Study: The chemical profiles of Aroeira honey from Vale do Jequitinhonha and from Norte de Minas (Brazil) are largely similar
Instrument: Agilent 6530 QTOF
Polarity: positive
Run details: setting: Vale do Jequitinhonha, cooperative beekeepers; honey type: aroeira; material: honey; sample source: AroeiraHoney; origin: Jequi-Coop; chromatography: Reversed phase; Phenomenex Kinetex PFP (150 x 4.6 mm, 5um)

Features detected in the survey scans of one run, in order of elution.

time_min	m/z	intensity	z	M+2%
2.08	155.020	1.0e3	-	-
2.09	143.056	3.7e3	-	-
2.09	161.980	2.9e3	-	-
2.09	143.970	2.3e3	-	-
2.09	236.931	2.0e3	-	-
2.09	104.940	2.0e3	-	-
2.09	429.239	2.0e3	-	-
2.09	156.958	1.9e3	-	-
2.09	140.913	1.7e3	-	-
2.09	176.929	1.5e3	-	-
2.09	192.936	1.2e3	-	-
2.09	250.087	1.1e3	-	-
2.09	168.954	1.1e3	-	-
2.09	162.905	1.1e3	-	-
2.09	232.943	9.6e2	-	-
2.09	331.322	9.5e2	-	-
2.09	188.912	3.9e3	1	49
2.09	101.978	3.8e3	-	-
2.09	234.934	3.3e3	-	-
2.09	146.959	3.3e3	-	-
2.09	173.937	3.2e3	-	-
2.09	100.955	2.6e3	-	-
2.09	174.966	2.1e3	-	-
2.09	180.901	2.0e3	-	-
2.09	110.959	1.9e3	-	-
2.09	116.996	1.9e3	-	-
2.09	213.962	1.9e3	-	-
2.09	128.023	1.7e3	-	-
2.09	249.046	1.6e3	-	-
2.09	154.968	1.4e3	-	-
2.09	164.902	1.4e3	-	-
2.09	114.969	1.4e3	-	-
2.09	194.928	1.3e3	-	-
2.09	103.945	1.2e3	-	-
2.09	126.968	1.2e3	-	-
2.09	145.013	1.1e3	-	-
2.09	176.965	9.9e2	-	-
2.09	124.938	9.9e2	-	-
2.09	371.233	9.5e2	-	-
2.10	168.895	1.8e3	-	-
2.10	179.902	1.6e3	-	-
2.10	347.136	1.5e3	-	-
2.10	162.983	1.1e3	-	-
2.10	441.295	1.1e3	1	-
2.11	393.298	2.8e3	-	-
2.11	154.908	1.8e3	-	-
2.11	102.974	1.5e3	-	-
2.11	167.895	1.4e3	-	-
2.11	143.000	1.0e3	-	-
2.12	172.873	2.8e3	-	-
2.12	110.975	1.4e3	-	-
2.12	234.876	9.9e2	-	-
2.13	109.943	2.2e3	-	-
2.13	122.096	2.2e3	-	-
2.13	329.173	1.7e3	-	-
2.13	125.927	9.5e2	-	-
2.14	141.001	1.8e3	-	-
2.14	107.068	1.1e3	-	-
2.15	134.893	1.5e3	-	-
2.15	142.905	1.1e3	-	-
2.15	132.004	9.5e2	-	-
2.15	381.145	3.6e3	1	-
2.15	138.964	2.8e3	-	-
2.15	118.087	1.7e3	-	-
2.15	109.102	1.2e3	-	-
2.15	445.797	1.1e3	-	-
2.15	105.034	1.0e3	-	-
2.15	220.925	9.5e2	-	-
2.16	167.035	1.5e3	-	-
2.16	122.053	1.3e3	-	-
2.16	151.028	9.9e2	-	-
2.17	244.941	1.7e3	-	-
2.17	116.932	1.1e3	-	-
2.17	216.939	1.1e3	-	-
2.17	273.222	1.0e3	-	-
2.18	273.185	1.6e3	-	-
2.18	218.931	1.1e3	-	-
2.18	371.316	1.1e3	-	-
2.18	175.919	1.1e3	-	-
2.18	127.040	1.0e3	-	-
2.19	250.085	1.1e3	-	-
2.20	274.140	3.1e3	-	-
2.20	130.008	1.8e3	-	-
2.20	238.119	1.5e3	-	-
2.21	457.271	2.0e3	-	-
2.21	410.277	1.2e3	-	-
2.22	430.243	3.9e3	-	-
2.22	431.241	2.3e3	-	-
2.22	196.878	1.6e3	-	-
2.22	309.167	9.5e2	-	-
2.23	961.965	1.2e3	-	-
2.23	248.872	1.1e3	-	-
2.24	266.843	3.6e3	-	-
2.24	258.900	3.0e3	-	-
2.24	190.912	2.9e3	-	-
2.24	276.871	2.3e3	-	-
2.24	320.870	2.0e3	-	-
2.24	426.822	2.0e3	-	-
2.24	494.809	1.6e3	-	-
2.24	338.846	1.5e3	-	-
2.25	292.846	3.9e3	-	-
2.25	336.845	3.2e3	-	-
2.25	282.816	2.6e3	-	-
2.25	442.795	2.5e3	-	-
2.25	510.785	2.0e3	-	-
2.25	208.884	2.0e3	-	-
2.25	458.771	1.6e3	-	-
2.25	432.768	1.5e3	-	-
2.25	326.816	1.2e3	-	-
2.25	516.731	1.1e3	-	-
2.25	500.756	1.0e3	-	-
2.25	400.165	1.0e3	-	-
2.26	212.849	3.7e3	-	-
2.26	116.891	1.1e3	-	-
2.27	369.276	1.3e3	-	-
2.27	458.275	9.3e2	-	-
2.28	202.069	2.1e3	-	-
2.28	960.969	2.1e3	-	-
2.29	122.097	3.5e3	-	-
2.29	394.043	1.1e3	-	-
2.29	168.077	1.1e3	-	-
2.30	246.095	2.0e3	-	-
2.30	148.097	1.5e3	-	-
2.30	140.959	1.5e3	-	-
2.30	107.069	1.0e3	-	-
2.30	126.054	9.3e2	-	-
2.31	356.086	3.1e3	1	13
2.31	288.107	2.4e3	1	-
2.31	240.943	1.9e3	-	-
2.31	130.086	1.9e3	-	-
2.31	113.964	1.5e3	-	-
2.31	140.955	1.4e3	-	-
2.31	114.057	1.3e3	-	-
2.31	353.305	9.7e2	-	-
2.31	378.066	9.6e2	-	-
2.31	224.113	3.9e3	1	-
2.31	220.108	3.1e3	-	-
2.31	340.112	2.9e3	1	-
2.31	176.092	2.7e3	-	-
2.31	131.929	2.3e3	-	-
2.31	218.104	1.6e3	-	-
2.31	194.093	1.3e3	-	-
2.31	386.166	1.3e3	-	-
2.31	140.070	1.0e3	-	-
2.31	441.802	9.6e2	-	-
2.31	276.109	9.4e2	-	-
2.32	312.130	2.0e3	-	-
2.32	120.953	1.8e3	-	-
2.32	236.111	1.7e3	-	-
2.32	189.161	1.5e3	-	-
2.32	272.122	1.5e3	-	-
2.32	254.116	1.5e3	-	-
2.32	112.955	1.3e3	-	-
2.32	279.160	9.8e2	-	-
2.33	118.921	3.3e3	-	-
2.33	170.085	1.7e3	-	-
2.33	152.902	1.6e3	-	-
2.33	391.284	1.5e3	1	-
2.33	166.958	1.3e3	-	-
2.33	133.927	1.1e3	-	-
2.33	142.905	1.0e3	-	-
2.34	124.087	3.2e3	-	-
2.34	138.964	2.2e3	-	-
2.34	146.081	2.2e3	-	-
2.34	125.034	1.9e3	-	-
2.34	122.059	1.3e3	-	-
2.34	109.100	1.0e3	-	-
2.35	104.009	1.6e3	-	-
2.35	481.187	1.5e3	-	-
2.35	134.893	1.1e3	-	-
2.36	249.046	2.6e3	-	-
2.36	275.992	1.2e3	-	-
2.36	279.154	9.9e2	-	-
2.36	280.995	3.4e3	-	-
2.36	265.139	3.2e3	-	-
2.36	413.267	3.2e3	1	-
2.36	316.994	2.9e3	-	-
2.36	247.129	2.8e3	-	-
2.36	301.016	2.6e3	1	-
2.36	251.037	2.3e3	-	-
2.36	152.070	2.1e3	-	-
2.36	404.096	1.9e3	-	-
2.36	100.956	1.1e3	-	-
2.36	283.004	1.1e3	-	-
2.36	351.214	1.1e3	-	-
2.37	415.056	3.6e3	-	-
2.37	169.008	3.0e3	-	-
2.37	405.098	2.2e3	-	-
2.37	239.017	2.1e3	-	-
2.37	118.086	2.0e3	-	-
2.37	388.120	1.4e3	-	-
2.37	399.080	1.3e3	-	-
2.37	233.025	1.2e3	-	-
2.37	313.102	1.1e3	-	-
2.37	109.074	1.0e3	-	-
2.37	112.997	9.9e2	-	-
2.38	497.058	3.1e3	-	-
2.38	437.056	2.9e3	-	-
2.38	337.173	2.9e3	-	-
2.38	314.136	2.8e3	-	-
2.38	124.991	2.6e3	-	-
2.38	348.129	2.5e3	-	-
2.38	274.091	2.5e3	-	-
2.38	428.177	2.2e3	-	-
2.38	419.080	1.9e3	-	-
2.38	453.028	1.8e3	-	-
2.38	202.072	1.8e3	-	-
2.38	254.996	1.6e3	-	-
2.38	398.165	1.4e3	-	-
2.38	185.027	1.4e3	-	-
2.38	488.198	1.2e3	-	-
2.38	508.162	1.0e3	-	-
2.38	144.981	9.9e2	-	-
2.38	442.195	9.4e2	-	-
2.39	114.092	3.3e3	-	-
2.39	232.133	3.2e3	-	-
2.39	216.980	3.1e3	-	-
2.39	190.102	3.1e3	-	-
2.39	159.026	3.0e3	-	-
2.39	333.148	2.7e3	-	-
2.39	174.077	2.3e3	-	-
2.39	307.012	2.3e3	-	-
2.39	140.986	2.1e3	-	-
2.39	176.969	1.9e3	-	-
2.39	111.054	1.9e3	-	-
2.39	471.181	1.8e3	-	-
2.39	202.105	1.7e3	-	-
2.39	126.970	1.6e3	-	-
2.39	597.110	1.5e3	-	-
2.39	513.030	1.2e3	-	-
2.39	277.051	1.2e3	-	-
2.39	410.164	1.1e3	-	-
2.39	432.170	1.1e3	-	-
2.39	136.992	1.0e3	-	-
2.40	307.061	3.6e3	-	-
2.40	147.076	3.3e3	-	-
2.40	229.029	2.9e3	-	-
2.40	155.022	2.8e3	-	-
2.40	405.050	2.7e3	-	-
2.40	259.040	2.5e3	-	-
2.40	205.030	2.5e3	-	-
2.40	126.948	2.3e3	-	-
2.40	448.999	2.3e3	-	-
2.40	198.968	2.2e3	-	-
2.40	110.013	1.8e3	-	-
2.40	114.997	1.6e3	-	-
2.40	387.040	1.5e3	-	-
2.40	412.182	1.4e3	-	-
2.40	458.192	1.3e3	-	-
2.40	426.161	1.0e3	-	-
2.41	289.056	3.0e3	-	-
2.41	260.112	2.9e3	-	-
2.41	220.082	2.6e3	-	-
2.41	290.125	2.6e3	-	-
2.41	245.050	2.2e3	-	-
2.41	349.071	2.0e3	-	-
2.41	172.061	1.8e3	-	-
2.41	131.018	1.8e3	-	-
2.41	433.022	1.7e3	-	-
2.41	161.067	1.5e3	-	-
2.41	112.039	1.5e3	-	-
2.41	118.049	1.5e3	-	-
2.41	309.168	1.3e3	-	-
2.41	174.043	1.1e3	-	-
2.41	156.958	9.4e2	-	-
2.42	547.143	3.9e3	-	-
2.42	261.028	3.2e3	-	-
2.42	542.154	3.1e3	-	-
2.42	775.135	2.7e3	-	-
2.42	308.171	2.7e3	-	-
2.42	183.051	2.6e3	-	-
2.42	525.664	2.5e3	-	-
2.42	414.161	2.2e3	-	-
2.42	759.164	2.1e3	-	-
2.42	268.103	2.1e3	-	-
2.42	280.057	1.6e3	-	-
2.42	396.150	1.4e3	-	-
2.42	567.101	1.3e3	-	-
2.42	462.172	1.3e3	-	-
2.42	611.055	1.2e3	-	-
2.42	382.142	1.2e3	-	-
2.42	549.093	1.2e3	-	-
2.42	167.997	1.2e3	-	-
2.42	364.600	1.1e3	-	-
2.42	217.154	1.1e3	-	-
2.42	439.051	1.0e3	-	-
2.42	532.636	9.8e2	-	-
2.42	695.206	3.6e3	1	-
2.42	211.068	2.8e3	-	-
2.42	857.261	2.2e3	2	-
2.42	162.076	2.1e3	-	-
2.42	294.119	2.0e3	-	-
2.42	312.130	2.0e3	-	-
2.42	295.115	1.7e3	-	-
2.42	784.220	1.5e3	-	-
2.42	613.169	1.2e3	-	-
2.43	776.235	3.0e3	2	-
2.43	132.065	2.2e3	-	-
2.43	938.789	1.1e3	-	-
2.44	201.047	2.7e3	-	-
2.44	649.216	2.3e3	-	-
2.44	140.023	1.7e3	-	-
2.44	811.270	1.5e3	-	-
2.44	430.157	1.3e3	-	-
2.45	152.023	2.2e3	-	-
2.45	545.137	1.4e3	-	-
2.46	264.078	2.6e3	2	-
2.46	101.007	2.0e3	-	-
2.46	345.058	1.3e3	-	-
2.47	311.074	3.0e3	-	-
2.47	255.096	2.9e3	-	-
2.47	486.182	2.3e3	-	-
2.47	345.103	2.0e3	-	-
2.47	102.092	1.9e3	-	-
2.47	344.091	1.7e3	-	-
2.47	280.052	1.7e3	-	-
2.47	120.064	1.6e3	-	-
2.47	243.017	1.3e3	-	-
2.47	237.086	1.2e3	-	-
2.47	266.123	3.5e3	-	-
2.47	307.010	3.2e3	-	-
2.47	489.102	3.2e3	-	-
2.47	146.023	2.8e3	-	-
2.47	182.997	2.5e3	-	-
2.47	365.062	2.4e3	-	-
2.47	152.986	2.2e3	-	-
2.47	434.619	1.6e3	-	-
2.47	175.040	1.6e3	-	-
2.47	425.115	1.3e3	-	-
2.47	231.018	1.2e3	-	-
2.47	103.055	1.1e3	-	-
2.47	379.037	1.0e3	-	-
2.47	775.239	9.8e2	-	-
2.48	204.087	3.8e3	-	-
2.48	101.024	3.8e3	-	-
2.48	195.065	3.8e3	-	-
2.48	256.082	3.8e3	-	-
2.48	153.055	3.7e3	-	-
2.48	119.050	3.6e3	-	-
2.48	113.071	3.5e3	-	-
2.48	515.144	3.4e3	-	-
2.48	155.029	3.3e3	-	-
2.48	113.023	2.5e3	-	-
2.48	190.106	2.4e3	-	-
2.48	114.055	2.1e3	-	-
2.48	125.061	2.0e3	-	-
2.48	758.232	1.9e3	1	-
2.48	630.223	1.9e3	-	-
2.48	597.189	1.9e3	-	-
2.48	213.082	1.8e3	-	-
2.48	133.050	1.7e3	-	-
2.48	245.115	1.7e3	-	-
2.48	455.118	1.5e3	-	-
2.48	157.049	1.4e3	-	-
2.48	196.062	1.3e3	-	-
2.48	677.198	1.2e3	-	-
2.48	198.098	1.1e3	-	-
2.49	189.055	3.9e3	-	-
2.49	129.053	2.8e3	-	-
2.49	243.085	2.8e3	-	-
2.49	179.071	2.7e3	-	-
2.49	208.063	2.7e3	-	-
2.49	183.064	2.6e3	-	-
2.49	133.064	2.2e3	-	-
2.49	361.086	1.9e3	-	-
2.49	565.176	1.9e3	-	-
2.49	117.055	1.9e3	-	-
2.49	333.091	1.8e3	-	-
2.49	721.217	1.6e3	-	-
2.49	261.099	1.5e3	-	-
2.49	891.296	1.3e3	-	-
2.49	686.703	1.1e3	-	-
2.49	179.033	9.4e2	-	-
2.50	567.192	3.9e3	1	-
2.50	205.051	3.8e3	-	-
2.50	137.022	3.8e3	-	-
2.50	161.061	3.7e3	-	-
2.50	559.166	3.5e3	1	-
2.50	729.245	3.5e3	1	-
2.50	291.040	3.3e3	-	-
2.50	121.029	3.2e3	-	-
2.50	144.066	3.0e3	-	-
2.50	369.119	2.4e3	-	-
2.50	159.076	2.3e3	-	-
2.50	613.196	2.2e3	-	-
2.50	141.055	2.0e3	-	-
2.50	469.166	2.0e3	-	-
2.50	143.034	1.9e3	-	-
2.50	186.076	1.9e3	-	-
2.50	103.039	1.8e3	-	-
2.50	405.142	1.8e3	-	-
2.50	653.191	1.7e3	-	-
2.50	173.043	1.7e3	-	-
2.50	453.163	1.7e3	-	-
2.50	217.049	1.6e3	-	-
2.50	919.291	1.6e3	1	-
2.50	105.070	1.6e3	-	-
2.50	167.070	1.3e3	-	-
2.50	1063.333	1.3e3	-	-
2.50	197.080	1.0e3	-	-
